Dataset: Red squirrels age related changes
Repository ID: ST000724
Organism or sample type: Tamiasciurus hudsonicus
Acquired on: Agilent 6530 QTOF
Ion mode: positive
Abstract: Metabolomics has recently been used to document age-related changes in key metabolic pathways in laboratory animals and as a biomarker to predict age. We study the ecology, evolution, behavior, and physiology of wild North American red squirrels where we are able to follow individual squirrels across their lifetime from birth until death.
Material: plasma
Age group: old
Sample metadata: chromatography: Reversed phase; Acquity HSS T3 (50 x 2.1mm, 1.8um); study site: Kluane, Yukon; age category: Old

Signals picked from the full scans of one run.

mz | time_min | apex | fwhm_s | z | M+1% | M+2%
922.275 | 28.27 | 8.0e3 | 17 | 1 | 32 | -
885.928 | 28.27 | 4.5e3 | 17 | - | - | -
901.016 | 28.27 | 5.5e3 | 5 | - | - | -
186.998 | 28.28 | 1.3e4 | 17 | - | - | -
908.030 | 28.28 | 1.3e4 | 17 | - | - | -
874.952 | 28.28 | 6.6e3 | 10 | - | - | -
928.994 | 28.28 | 4.9e3 | 10 | - | - | -
141.964 | 28.30 | 1.3e4 | 17 | - | - | -
929.999 | 28.30 | 1.2e4 | 17 | - | - | -
947.976 | 28.30 | 9.7e3 | 5 | - | - | -
938.026 | 28.30 | 3.4e3 | 7 | - | - | -
925.012 | 28.30 | 3.2e3 | 4 | - | - | -
923.985 | 28.31 | 4.9e3 | 13 | - | - | -
920.745 | 28.32 | 1.7e4 | 3 | 1 | 46 | -
907.769 | 28.32 | 1.3e4 | 3 | 1 | 57 | -
141.960 | 28.32 | 1.2e4 | 3 | - | - | -
899.761 | 28.32 | 8.9e3 | 3 | - | - | -
633.510 | 28.32 | 8.8e3 | 3 | 1 | 44 | -
669.562 | 28.32 | 5.5e3 | 3 | 1 | 53 | -
176.953 | 28.32 | 4.6e3 | 3 | - | - | -
74.097 | 28.32 | 3.6e3 | 3 | - | - | -
882.763 | 28.32 | 1.9e4 | 4 | 1 | 39 | -
173.962 | 28.32 | 6.1e3 | 3 | - | - | -
873.698 | 28.33 | 1.1e4 | 3 | - | - | -
949.723 | 28.33 | 1.1e4 | 3 | - | - | -
931.718 | 28.33 | 9.2e3 | 3 | - | - | -
856.686 | 28.33 | 8.6e3 | 3 | 1 | 66 | -
897.725 | 28.33 | 7.8e3 | 23 | - | - | -
926.786 | 28.33 | 6.9e3 | 3 | - | - | -
879.729 | 28.33 | 3.9e3 | 3 | - | - | -
963.712 | 28.33 | 3.8e3 | 3 | - | - | -
908.030 | 28.36 | 1.3e4 | 2 | - | - | -
931.986 | 28.36 | 1.2e4 | 5 | - | - | -
936.018 | 28.36 | 4.9e3 | 5 | - | - | -
885.934 | 28.36 | 4.5e3 | 4 | - | - | -
877.998 | 28.36 | 4.1e3 | 4 | - | - | -
879.981 | 28.36 | 3.8e3 | 4 | - | - | -
99.969 | 28.37 | 1.2e4 | 21 | - | - | -
920.743 | 28.38 | 1.7e4 | 13 | - | - | -
668.652 | 28.38 | 5.8e3 | 5 | - | - | -
925.731 | 28.38 | 5.7e3 | 19 | - | - | -
909.765 | 28.38 | 3.4e3 | 8 | - | - | -
875.711 | 28.39 | 1.4e4 | 13 | - | - | -
877.751 | 28.39 | 4.2e3 | 8 | - | - | -
691.640 | 28.39 | 3.7e3 | 5 | - | - | -
186.982 | 28.40 | 1.3e4 | 19 | - | - | -
899.769 | 28.40 | 8.8e3 | 15 | - | - | -
901.744 | 28.40 | 5.3e3 | 8 | - | - | -
885.678 | 28.40 | 4.8e3 | 19 | - | - | -
902.771 | 28.40 | 3.4e3 | 12 | - | - | -
110.008 | 28.41 | 3.3e3 | 201 | - | - | -
929.719 | 28.42 | 1.3e4 | 15 | 1 | 58 | -
874.702 | 28.42 | 6.8e3 | 19 | - | - | -
173.961 | 28.43 | 6.7e3 | 19 | - | - | -
935.747 | 28.44 | 5.1e3 | 8 | 1 | 55 | 64
928.686 | 28.45 | 6.5e3 | 10 | - | - | -
733.569 | 28.45 | 4.0e3 | 11 | - | - | -
669.562 | 28.46 | 4.5e3 | 16 | 1 | 62 | -
174.957 | 28.48 | 7.6e3 | 19 | - | - | -
74.097 | 28.48 | 3.7e3 | 19 | - | - | -
899.037 | 28.49 | 1.1e4 | 4 | - | - | -
874.955 | 28.49 | 6.8e3 | 4 | - | - | -
876.988 | 28.49 | 6.2e3 | 4 | - | - | -
636.631 | 28.51 | 2.0e4 | 9 | 1 | 48 | -
948.988 | 28.52 | 3.7e3 | 4 | - | - | -
618.621 | 28.53 | 1.3e4 | 8 | 1 | 44 | -
660.619 | 28.53 | 4.8e3 | 9 | - | - | -
142.990 | 28.53 | 4.5e3 | 19 | - | - | -
141.959 | 28.54 | 1.3e4 | 19 | - | - | -
138.972 | 28.54 | 3.3e3 | 19 | - | - | -
140.995 | 28.55 | 1.1e4 | 19 | - | - | -
143.031 | 28.55 | 3.8e3 | 19 | - | - | -
868.723 | 28.55 | 3.5e3 | 10 | - | - | -
949.718 | 28.57 | 1.6e4 | 19 | 1 | 59 | -
927.687 | 28.57 | 9.5e3 | 4 | - | - | -
176.953 | 28.57 | 5.5e3 | 19 | - | - | -
182.972 | 28.57 | 5.1e3 | 19 | - | - | -
928.805 | 28.57 | 4.2e3 | 4 | - | - | -
145.954 | 28.58 | 1.4e4 | 19 | - | - | -
876.741 | 28.58 | 6.3e3 | 10 | - | - | -
949.992 | 28.59 | 1.6e4 | 5 | 1 | 65 | -
186.998 | 28.59 | 1.3e4 | 17 | - | - | -
947.976 | 28.59 | 7.8e3 | 18 | - | - | -
173.974 | 28.59 | 6.1e3 | 17 | - | - | -
897.989 | 28.59 | 5.0e3 | 8 | - | - | -
947.701 | 28.60 | 7.7e3 | 19 | 1 | 64 | -
101.965 | 28.60 | 5.0e3 | 19 | - | - | -
844.682 | 28.61 | 4.0e3 | 15 | - | - | -
935.752 | 28.61 | 3.8e3 | 9 | - | - | -
920.002 | 28.62 | 2.2e4 | 17 | - | - | -
899.038 | 28.62 | 1.1e4 | 13 | - | - | -
141.000 | 28.62 | 1.0e4 | 17 | - | - | -
927.060 | 28.62 | 6.0e3 | 18 | - | - | -
844.918 | 28.62 | 3.8e3 | 9 | 1 | 73 | -
882.008 | 28.62 | 2.2e4 | 18 | 1 | 62 | -
932.981 | 28.62 | 1.2e4 | 19 | - | - | -
952.007 | 28.62 | 6.2e3 | 19 | - | - | -
948.982 | 28.62 | 5.0e3 | 7 | - | - | -
885.933 | 28.62 | 4.1e3 | 9 | - | - | -
671.575 | 28.63 | 1.2e4 | 19 | 1 | 50 | -
932.713 | 28.63 | 1.2e4 | 19 | - | - | -
369.352 | 28.63 | 8.7e3 | 19 | - | - | -
907.765 | 28.64 | 1.5e4 | 10 | - | - | -
900.784 | 28.64 | 6.3e3 | 19 | - | - | -
893.724 | 28.64 | 3.6e3 | 19 | - | - | -
896.753 | 28.64 | 3.4e3 | 19 | - | - | -
688.753 | 28.65 | 5.1e3 | 18 | - | - | -
931.976 | 28.66 | 2.1e4 | 17 | - | - | -
921.006 | 28.66 | 1.3e4 | 16 | - | - | -
701.736 | 28.66 | 8.2e3 | 11 | 1 | 54 | 23
884.017 | 28.66 | 6.0e3 | 17 | - | - | -
926.006 | 28.66 | 4.6e3 | 6 | - | - | -
603.684 | 28.66 | 3.3e3 | 17 | - | - | -
74.087 | 28.67 | 4.0e3 | 17 | - | - | -
931.710 | 28.68 | 2.0e4 | 19 | - | - | -
701.549 | 28.68 | 8.5e3 | 7 | 1 | 54 | -
735.587 | 28.68 | 5.2e3 | 6 | 1 | 48 | -
826.698 | 28.68 | 4.2e3 | 15 | - | - | -
967.742 | 28.68 | 3.7e3 | 19 | - | - | -
877.744 | 28.68 | 3.3e3 | 4 | - | - | -
922.275 | 28.70 | 7.9e3 | 17 | - | - | -
874.951 | 28.70 | 5.9e3 | 18 | - | - | -
876.988 | 28.71 | 6.4e3 | 13 | 1 | 56 | -
101.961 | 28.71 | 5.1e3 | 17 | - | - | -
911.943 | 28.72 | 3.4e3 | 13 | - | - | -
879.980 | 28.74 | 4.3e3 | 17 | 1 | 69 | -
684.798 | 28.74 | 3.5e3 | 5 | - | - | -
903.035 | 28.74 | 3.4e3 | 17 | - | - | -
735.787 | 28.75 | 6.6e3 | 14 | 1 | 55 | -
159.992 | 28.75 | 4.8e3 | 17 | - | - | -
968.025 | 28.75 | 3.7e3 | 17 | - | - | -
145.960 | 28.77 | 1.4e4 | 17 | - | - | -
902.026 | 28.77 | 5.1e3 | 11 | - | - | -
659.698 | 28.77 | 4.0e3 | 9 | 1 | 51 | 29
369.423 | 28.78 | 8.7e3 | 17 | - | - | -
174.971 | 28.78 | 7.3e3 | 17 | - | - | -
925.011 | 28.78 | 4.4e3 | 15 | - | - | -
926.005 | 28.80 | 5.5e3 | 9 | - | - | -
936.017 | 28.80 | 4.3e3 | 10 | - | - | -
141.964 | 28.82 | 1.2e4 | 17 | - | - | -
966.001 | 28.82 | 5.4e3 | 17 | 1 | 62 | -
953.032 | 28.82 | 3.9e3 | 19 | - | - | -
138.976 | 28.82 | 3.3e3 | 17 | - | - | -
671.746 | 28.82 | 1.9e4 | 17 | 1 | 48 | 21
825.924 | 28.82 | 1.0e4 | 18 | - | - | -
687.749 | 28.82 | 9.8e3 | 17 | - | - | -
929.053 | 28.82 | 4.6e3 | 4 | - | - | -
895.990 | 28.82 | 4.3e3 | 17 | - | - | -
897.738 | 28.83 | 3.4e3 | 3 | - | - | -
686.728 | 28.84 | 3.5e3 | 4 | - | - | -
933.720 | 28.86 | 1.3e4 | 11 | 1 | 57 | -
932.718 | 28.86 | 9.0e3 | 11 | - | - | -
899.782 | 28.86 | 6.5e3 | 12 | - | - | -
924.752 | 28.86 | 4.4e3 | 12 | - | - | -
919.739 | 28.87 | 1.8e4 | 11 | 1 | 67 | -
882.761 | 28.87 | 1.0e4 | 10 | - | - | -
685.547 | 28.87 | 7.3e3 | 7 | 1 | 48 | -
167.011 | 28.87 | 7.3e3 | 11 | - | - | -
966.725 | 28.87 | 3.3e3 | 11 | - | - | -
949.717 | 28.89 | 9.8e3 | 11 | - | - | -
174.958 | 28.89 | 7.6e3 | 11 | - | - | -
951.735 | 28.89 | 4.9e3 | 12 | - | - | -
953.754 | 28.89 | 3.7e3 | 14 | - | - | -
967.744 | 28.90 | 3.9e3 | 11 | 1 | 62 | 46
141.959 | 28.92 | 1.2e4 | 11 | - | - | -
908.771 | 28.92 | 7.6e3 | 11 | - | - | -
826.699 | 28.92 | 6.3e3 | 11 | - | - | -
99.969 | 28.93 | 1.2e4 | 11 | - | - | -
950.721 | 28.93 | 6.2e3 | 11 | - | - | -
897.745 | 28.93 | 4.0e3 | 10 | - | - | -
603.537 | 28.93 | 3.5e3 | 11 | - | - | -
169.984 | 28.93 | 5.6e3 | 10 | - | - | -
926.794 | 28.93 | 5.3e3 | 10 | - | - | -
947.702 | 28.94 | 8.3e3 | 11 | 1 | 57 | -
901.779 | 28.95 | 5.9e3 | 13 | - | - | -
922.751 | 28.96 | 4.2e3 | 13 | - | - | -
143.031 | 28.96 | 3.4e3 | 11 | - | - | -
829.713 | 28.97 | 8.0e3 | 11 | 1 | 55 | -
900.800 | 28.97 | 7.9e3 | 14 | - | - | -
928.817 | 28.97 | 5.7e3 | 8 | - | - | -
74.097 | 28.97 | 3.7e3 | 11 | - | - | -
186.982 | 28.98 | 1.2e4 | 11 | - | - | -
825.696 | 28.98 | 1.1e4 | 11 | - | - | -
140.995 | 28.98 | 1.1e4 | 11 | - | - | -
182.972 | 28.98 | 5.2e3 | 10 | - | - | -
101.965 | 28.98 | 4.5e3 | 11 | - | - | -
145.954 | 28.99 | 1.3e4 | 11 | 1 | 10 | -
876.727 | 28.99 | 9.9e3 | 12 | - | - | -
935.748 | 28.99 | 4.8e3 | 10 | 1 | 54 | 57
142.990 | 28.99 | 4.3e3 | 11 | - | - | -
693.560 | 28.99 | 3.8e3 | 11 | - | - | -
896.751 | 29.00 | 3.8e3 | 12 | - | - | -
138.973 | 29.00 | 3.3e3 | 14 | - | - | -
882.006 | 29.03 | 1.5e4 | 4 | 1 | 62 | 39
919.999 | 29.03 | 1.5e4 | 17 | - | - | -
900.033 | 29.03 | 5.0e3 | 18 | - | - | -
948.985 | 29.03 | 4.4e3 | 9 | - | - | -
909.025 | 29.03 | 7.5e3 | 18 | - | - | -
934.989 | 29.03 | 6.9e3 | 15 | - | - | -
687.745 | 29.03 | 4.3e3 | 17 | - | - | -
825.923 | 29.04 | 1.1e4 | 17 | 1 | 61 | 26
873.944 | 29.04 | 7.3e3 | 9 | 1 | 60 | -
965.997 | 29.04 | 4.4e3 | 16 | - | - | -
897.996 | 29.04 | 3.8e3 | 17 | - | - | -
881.760 | 29.06 | 1.2e4 | 2 | - | - | -
167.023 | 29.07 | 6.7e3 | 17 | - | - | -
159.992 | 29.07 | 5.2e3 | 17 | - | - | -
169.996 | 29.08 | 5.3e3 | 17 | - | - | -
186.998 | 29.08 | 1.2e4 | 17 | - | - | -
143.037 | 29.11 | 3.5e3 | 17 | - | - | -
931.998 | 29.12 | 6.4e3 | 3 | - | - | -
182.988 | 29.12 | 4.9e3 | 12 | - | - | -
176.966 | 29.13 | 5.1e3 | 17 | - | - | -
928.020 | 29.13 | 4.2e3 | 6 | - | - | -
155.011 | 29.13 | 3.8e3 | 17 | - | - | -
881.763 | 29.13 | 1.2e4 | 2 | 1 | 12 | -
879.742 | 29.13 | 4.8e3 | 3 | - | - | -
141.000 | 29.14 | 9.8e3 | 17 | - | - | -
908.021 | 29.16 | 2.1e4 | 17 | - | - | -
141.964 | 29.16 | 1.2e4 | 17 | - | - | -
903.041 | 29.17 | 4.1e3 | 8 | - | - | -
927.050 | 29.17 | 3.8e3 | 6 | - | - | -
894.960 | 29.18 | 8.2e3 | 13 | - | - | -
74.088 | 29.18 | 3.9e3 | 17 | - | - | -
673.757 | 29.18 | 3.2e3 | 17 | 1 | 43 | -
717.735 | 29.18 | 8.7e3 | 13 | - | - | -
142.995 | 29.18 | 4.0e3 | 17 | - | - | -
923.015 | 29.19 | 5.7e3 | 15 | - | - | -
735.782 | 29.19 | 5.1e3 | 11 | - | - | -
671.744 | 29.20 | 1.6e4 | 17 | 1 | 53 | -
895.980 | 29.20 | 9.0e3 | 17 | - | - | -
893.971 | 29.20 | 5.7e3 | 21 | - | - | -
138.976 | 29.20 | 3.2e3 | 15 | - | - | -
369.423 | 29.21 | 7.7e3 | 17 | 1 | 36 | -
101.961 | 29.21 | 5.1e3 | 17 | - | - | -
882.762 | 29.22 | 5.8e3 | 2 | - | - | -
879.744 | 29.22 | 5.7e3 | 2 | - | - | -
876.964 | 29.23 | 1.3e4 | 18 | - | - | -
922.270 | 29.23 | 8.2e3 | 16 | - | - | -
936.007 | 29.23 | 9.3e3 | 10 | 1 | 58 | -
896.995 | 29.23 | 5.0e3 | 18 | - | - | -
718.738 | 29.23 | 4.6e3 | 13 | - | - | -
923.999 | 29.23 | 4.6e3 | 15 | - | - | -
913.952 | 29.24 | 1.1e4 | 15 | - | - | -
902.035 | 29.24 | 7.4e3 | 9 | 1 | 55 | -
953.026 | 29.24 | 4.1e3 | 15 | - | - | -
901.053 | 29.25 | 9.8e3 | 17 | - | - | -
952.009 | 29.25 | 5.0e3 | 17 | - | - | -
719.757 | 29.25 | 4.0e3 | 17 | - | - | -
903.746 | 29.27 | 2.0e4 | 18 | - | - | -
925.996 | 29.28 | 7.3e3 | 17 | - | - | -
685.727 | 29.28 | 5.7e3 | 11 | - | - | -
881.761 | 29.29 | 8.6e3 | 5 | - | - | -
923.740 | 29.29 | 4.4e3 | 19 | - | - | -
913.697 | 29.30 | 1.2e4 | 10 | 1 | 57 | -
873.712 | 29.30 | 5.8e3 | 12 | - | - | -
904.000 | 29.33 | 1.7e4 | 3 | - | - | -
922.269 | 29.33 | 6.5e3 | 3 | - | - | -
927.712 | 29.33 | 1.5e4 | 24 | - | - | -
928.732 | 29.33 | 9.8e3 | 5 | - | - | -
841.603 | 29.33 | 3.3e3 | 7 | 1 | 57 | -
871.955 | 29.34 | 8.9e3 | 7 | - | - | -
893.707 | 29.35 | 4.9e3 | 27 | - | - | -
870.709 | 29.36 | 1.5e4 | 11 | 1 | 63 | -
892.691 | 29.38 | 3.8e3 | 14 | - | - | -
936.743 | 29.43 | 1.1e4 | 19 | - | - | -
897.745 | 29.46 | 3.4e3 | 14 | - | - | -
956.748 | 29.47 | 3.3e3 | 15 | - | - | -
873.733 | 29.48 | 4.1e3 | 7 | - | - | -
703.566 | 29.49 | 1.3e4 | 11 | 1 | 52 | 16
955.744 | 29.49 | 3.3e3 | 14 | - | - | -
897.739 | 29.53 | 3.2e3 | 10 | - | - | -
955.733 | 29.59 | 3.4e3 | 11 | - | - | -
632.636 | 29.60 | 1.6e4 | 10 | - | - | -
923.743 | 29.62 | 3.9e3 | 22 | - | - | -
633.639 | 29.63 | 7.6e3 | 10 | 1 | 28 | -
701.552 | 29.68 | 6.2e3 | 24 | 1 | 61 | -
169.984 | 29.75 | 5.3e3 | 35 | - | - | -
914.707 | 29.83 | 9.4e3 | 12 | 1 | 46 | -
